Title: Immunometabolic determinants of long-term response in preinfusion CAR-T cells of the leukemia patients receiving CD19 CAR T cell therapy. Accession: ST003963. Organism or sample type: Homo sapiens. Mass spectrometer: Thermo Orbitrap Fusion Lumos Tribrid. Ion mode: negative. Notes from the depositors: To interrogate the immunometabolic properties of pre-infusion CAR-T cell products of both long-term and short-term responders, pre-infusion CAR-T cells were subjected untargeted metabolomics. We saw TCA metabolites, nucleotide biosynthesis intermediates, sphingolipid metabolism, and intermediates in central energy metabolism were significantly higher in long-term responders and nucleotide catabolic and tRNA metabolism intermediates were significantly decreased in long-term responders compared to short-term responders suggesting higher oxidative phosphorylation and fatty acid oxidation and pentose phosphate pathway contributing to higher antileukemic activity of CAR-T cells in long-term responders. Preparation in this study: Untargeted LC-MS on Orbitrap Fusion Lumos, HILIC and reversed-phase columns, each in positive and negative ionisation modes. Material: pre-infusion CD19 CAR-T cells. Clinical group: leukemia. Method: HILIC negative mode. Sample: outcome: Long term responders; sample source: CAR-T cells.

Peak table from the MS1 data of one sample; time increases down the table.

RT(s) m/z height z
595 157.014 3.0e4 -
595 257.028 3.0e4 -
595 257.015 2.9e4 -
595 217.020 2.9e4 -
595 199.023 2.7e4 -
598 202.090 2.4e5 -
598 350.933 3.7e4 -
598 352.922 3.7e4 -
598 129.056 1.5e5 -
599 124.122 2.0e5 -
599 202.058 1.5e5 -
599 201.684 6.9e4 -
599 202.053 6.0e4 -
599 202.109 4.2e4 -
599 202.102 6.6e4 -
599 202.047 4.1e4 -
599 202.112 3.4e4 -
600 85.004 2.6e5 -
601 114.020 1.2e5 -
602 128.035 1.8e5 -
603 112.015 5.3e4 -
604 98.025 1.6e5 -
604 201.686 5.2e4 -
604 115.040 1.8e5 -
604 175.025 8.7e4 -
604 157.014 2.7e4 -
605 88.004 2.3e5 -
605 91.030 1.5e5 -
605 202.475 6.3e4 -
607 124.122 1.7e5 -
610 106.041 2.1e5 -
611 202.472 2.9e4 -
612 85.004 2.5e5 -
612 91.030 1.8e5 -
612 133.014 2.3e5 -
612 175.025 1.3e5 -
612 103.004 1.1e5 -
613 116.035 1.3e5 -
613 132.868 2.9e4 -
613 257.028 2.8e4 -
